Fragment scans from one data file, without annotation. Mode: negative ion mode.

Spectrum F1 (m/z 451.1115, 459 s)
368.317:96 369.320:21 370.323:3 371.316:5 449.117:4 451.112:100

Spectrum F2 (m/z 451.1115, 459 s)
99.926:10 115.921:8 116.929:27 118.900:6 134.895:2 135.903:1 255.234:1 379.159:4 415.136:6 451.112:100

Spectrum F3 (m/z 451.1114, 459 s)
99.926:10 115.921:9 116.929:28 118.900:6 134.895:2 135.902:1 255.232:2 379.159:5 415.136:5 451.112:100

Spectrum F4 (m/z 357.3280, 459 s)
99.926:3 100.926:2 101.924:3 115.921:2 116.929:3 117.919:2 117.929:4 118.926:5 357.329:100

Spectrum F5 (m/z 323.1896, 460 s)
323.190:100

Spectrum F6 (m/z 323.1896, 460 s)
96.960:8 323.190:100

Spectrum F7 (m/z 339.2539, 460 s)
339.254:100

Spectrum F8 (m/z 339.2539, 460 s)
295.264:75 339.254:100

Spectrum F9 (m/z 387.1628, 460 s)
351.186:100 369.301:65

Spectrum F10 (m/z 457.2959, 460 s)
457.296:100

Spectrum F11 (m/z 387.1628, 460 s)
351.187:100 369.302:98

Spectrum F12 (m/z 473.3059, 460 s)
473.306:100

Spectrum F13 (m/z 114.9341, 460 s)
97.931:17 99.926:4 114.934:100

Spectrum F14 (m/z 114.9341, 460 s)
97.931:15 99.926:5 114.934:100

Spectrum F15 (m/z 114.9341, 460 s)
97.931:17 114.934:100

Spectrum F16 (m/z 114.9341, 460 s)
97.931:16 99.926:4 114.934:100

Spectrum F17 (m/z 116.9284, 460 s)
99.926:16 100.926:1 116.929:100

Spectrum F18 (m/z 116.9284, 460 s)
99.926:16 100.926:1 116.929:100

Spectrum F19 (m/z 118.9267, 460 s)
101.924:15 118.926:100

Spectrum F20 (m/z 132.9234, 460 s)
115.921:100 132.923:10

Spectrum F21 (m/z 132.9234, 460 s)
115.921:100 132.923:9

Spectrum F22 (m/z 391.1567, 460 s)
355.322:100

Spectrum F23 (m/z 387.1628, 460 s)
351.187:81 369.300:100

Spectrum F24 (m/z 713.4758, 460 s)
713.476:100

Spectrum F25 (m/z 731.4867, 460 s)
731.487:100

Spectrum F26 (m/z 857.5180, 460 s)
857.518:100

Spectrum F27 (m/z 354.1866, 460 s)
88.040:100 97.932:7 99.926:9 114.934:13 116.929:12

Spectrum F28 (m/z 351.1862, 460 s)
96.960:100

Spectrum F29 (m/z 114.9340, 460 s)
97.931:25 99.926:8 114.934:100

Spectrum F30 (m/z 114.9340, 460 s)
97.931:25 99.926:9 114.934:100

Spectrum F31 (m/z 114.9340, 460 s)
97.931:25 99.926:6 114.934:100

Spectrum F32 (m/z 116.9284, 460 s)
99.926:26 100.926:1 116.929:100

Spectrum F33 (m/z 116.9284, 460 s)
99.926:36 100.926:2 116.929:100

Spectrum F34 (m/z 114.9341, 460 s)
113.926:36 114.934:100

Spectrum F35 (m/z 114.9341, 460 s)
97.931:17 99.926:2 114.934:100

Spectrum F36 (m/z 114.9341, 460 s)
97.931:17 99.926:3 114.934:100

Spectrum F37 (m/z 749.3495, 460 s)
605.443:21 641.419:100 677.396:89 713.372:19

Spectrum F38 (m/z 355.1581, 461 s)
99.926:60 115.921:32 116.929:100 210.141:5 307.299:6 309.317:42 337.311:10 353.309:6 355.158:79

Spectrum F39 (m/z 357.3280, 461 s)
99.926:2 100.926:1 101.924:2 115.921:1 116.921:1 116.929:2 117.919:1 117.929:2 118.926:3 311.323:1 357.328:100

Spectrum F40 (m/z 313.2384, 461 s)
313.238:100

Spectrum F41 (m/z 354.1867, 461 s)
311.169:5 313.238:23 314.242:4 351.186:100 352.190:20 354.187:12

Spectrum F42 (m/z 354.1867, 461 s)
88.040:100 96.960:5 97.931:7 99.926:10 114.934:11 115.921:6 116.929:15

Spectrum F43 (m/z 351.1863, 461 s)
114.934:5 116.928:100 117.928:12 313.238:7 351.186:32

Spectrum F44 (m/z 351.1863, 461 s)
96.960:100 293.180:89 351.185:90

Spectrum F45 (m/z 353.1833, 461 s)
311.169:5 313.238:23 314.242:4 351.186:100 353.183:59

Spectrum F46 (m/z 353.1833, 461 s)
96.960:100 122.976:9

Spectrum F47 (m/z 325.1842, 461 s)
323.190:2 325.184:100

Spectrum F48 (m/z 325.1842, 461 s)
183.012:6 325.184:100

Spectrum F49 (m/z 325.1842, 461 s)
98.956:1 183.012:4 325.185:100

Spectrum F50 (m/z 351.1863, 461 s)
79.957:11 96.960:100

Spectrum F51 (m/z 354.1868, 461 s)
88.040:100 114.934:6 116.929:5

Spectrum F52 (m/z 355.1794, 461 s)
311.169:4 313.238:11 351.186:100 352.190:19 353.183:60 355.179:9

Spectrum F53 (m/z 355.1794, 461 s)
99.926:59 115.921:37 116.929:100 309.317:30

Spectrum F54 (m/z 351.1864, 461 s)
96.960:100

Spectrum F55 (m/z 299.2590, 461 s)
299.259:100

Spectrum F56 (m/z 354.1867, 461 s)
88.040:100 99.926:8 114.934:9 116.929:11

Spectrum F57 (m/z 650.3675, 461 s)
650.368:100

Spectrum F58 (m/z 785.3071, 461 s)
783.311:61 785.308:100

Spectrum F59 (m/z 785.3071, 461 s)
639.404:35 675.380:38 677.380:34 713.356:39 749.331:85 785.307:100

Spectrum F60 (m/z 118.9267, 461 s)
101.924:15 118.926:100
